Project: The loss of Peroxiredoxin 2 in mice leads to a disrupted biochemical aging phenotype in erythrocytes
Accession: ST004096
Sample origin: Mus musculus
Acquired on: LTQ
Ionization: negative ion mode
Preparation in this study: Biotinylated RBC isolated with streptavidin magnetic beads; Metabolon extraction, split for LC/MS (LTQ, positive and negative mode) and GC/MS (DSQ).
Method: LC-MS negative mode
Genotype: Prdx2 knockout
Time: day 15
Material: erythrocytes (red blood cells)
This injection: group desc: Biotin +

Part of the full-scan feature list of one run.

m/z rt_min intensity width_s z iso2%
338.5 3.07 1.0e3 3 - -
242.9 3.08 2.4e3 3 - -
356.7 3.08 1.8e3 6 1 -
350.5 3.08 1.1e3 8 - -
445.2 3.08 9.3e2 4 - -
433.0 3.08 9.0e2 4 - -
202.3 3.08 2.8e3 2 - -
309.1 3.08 1.2e3 7 - -
502.0 3.08 1.1e3 5 - -
400.8 3.08 1.1e3 2 - -
417.0 3.08 9.3e2 5 - -
418.2 3.09 1.4e3 5 - -
443.8 3.09 9.4e2 4 - -
462.1 3.10 9.2e3 2 - -
228.1 3.10 8.7e3 2 - -
312.4 3.10 1.9e3 12 - -
494.0 3.10 1.3e3 2 - -
310.2 3.10 9.5e2 3 - -
472.9 3.10 9.5e2 1 - -
385.0 3.11 1.5e3 2 - -
431.1 3.11 9.6e2 2 - -
311.2 3.12 2.9e3 3 - -
300.3 3.12 9.9e2 3 - -
486.0 3.13 1.1e4 2 - -
509.0 3.13 7.3e3 3 1 -
289.8 3.13 6.3e3 2 1 -
287.8 3.13 5.5e3 3 - -
507.0 3.13 4.1e3 2 1 -
302.6 3.13 3.8e3 3 - -
280.0 3.13 2.4e3 2 - -
288.9 3.13 2.1e3 2 - -
301.3 3.13 1.8e3 2 - -
775.7 3.13 1.8e3 2 1 -
287.2 3.13 1.5e3 9 - -
232.1 3.13 1.4e3 13 - -
363.6 3.13 1.2e3 7 - -
341.8 3.13 1.1e3 3 - -
777.9 3.13 9.9e2 2 - -
262.2 3.13 9.7e2 5 - -
304.8 3.14 6.5e3 2 - -
325.8 3.14 6.4e3 4 1 -
511.0 3.14 3.4e3 3 1 -
156.3 3.14 2.1e3 3 - -
773.7 3.14 2.0e3 2 1 -
221.2 3.14 1.4e3 6 - -
771.6 3.14 9.6e2 2 - -
327.8 3.14 5.4e3 5 - -
329.0 3.14 2.4e3 3 1 -
592.4 3.14 9.4e2 3 - -
647.4 3.15 4.7e3 2 1 -
364.3 3.15 1.7e3 21 - -
411.7 3.15 1.7e3 6 - -
409.6 3.16 1.7e3 2 - -
444.1 3.16 1.2e3 2 - -
385.1 3.17 3.1e3 2 - -
144.3 3.17 3.7e3 10 - -
192.2 3.17 1.7e3 3 - -
493.9 3.17 1.0e3 4 - -
330.6 3.18 2.7e3 3 - -
222.2 3.18 1.0e3 10 - -
526.0 3.18 9.5e2 3 - -
217.1 3.20 1.5e3 11 - -
338.2 3.20 1.1e3 4 - -
484.2 3.21 2.2e3 2 1 -
518.2 3.21 1.3e3 2 - -
439.1 3.21 1.1e3 2 - -
444.0 3.21 1.1e3 4 - -
550.0 3.21 1.0e3 3 - -
412.8 3.21 1.0e3 12 - -
282.6 3.22 2.3e3 2 - -
286.5 3.22 1.3e3 6 - -
469.9 3.22 9.0e2 3 - -
120.4 3.23 4.2e3 7 - -
316.7 3.23 3.8e3 3 - -
516.7 3.23 8.9e2 4 - -
292.9 3.23 1.6e3 5 - -
272.8 3.23 1.5e3 7 - -
396.1 3.23 1.3e3 3 - -
367.7 3.23 9.9e2 2 - -
691.3 3.24 2.4e3 1 1 -
440.6 3.24 1.2e3 4 - -
385.1 3.25 1.3e3 3 - -
420.8 3.25 1.0e3 2 - -
450.9 3.25 9.7e2 4 - -
296.4 3.25 9.2e2 9 - -
418.3 3.26 1.9e3 6 - -
350.5 3.26 1.6e3 8 - -
401.3 3.26 1.4e3 2 1 -
236.8 3.26 1.2e3 2 - -
274.3 3.26 1.1e3 3 - -
555.7 3.26 1.1e3 4 1 -
558.1 3.26 9.8e2 3 - -
365.2 3.26 9.7e2 6 - -
504.1 3.26 9.5e2 3 - -
313.4 3.27 1.2e3 4 - -
518.3 3.27 1.2e3 3 - -
505.2 3.27 1.2e3 2 - -
480.2 3.27 9.1e2 14 - -
197.1 3.27 5.7e3 3 - -
194.2 3.27 1.7e3 5 - -
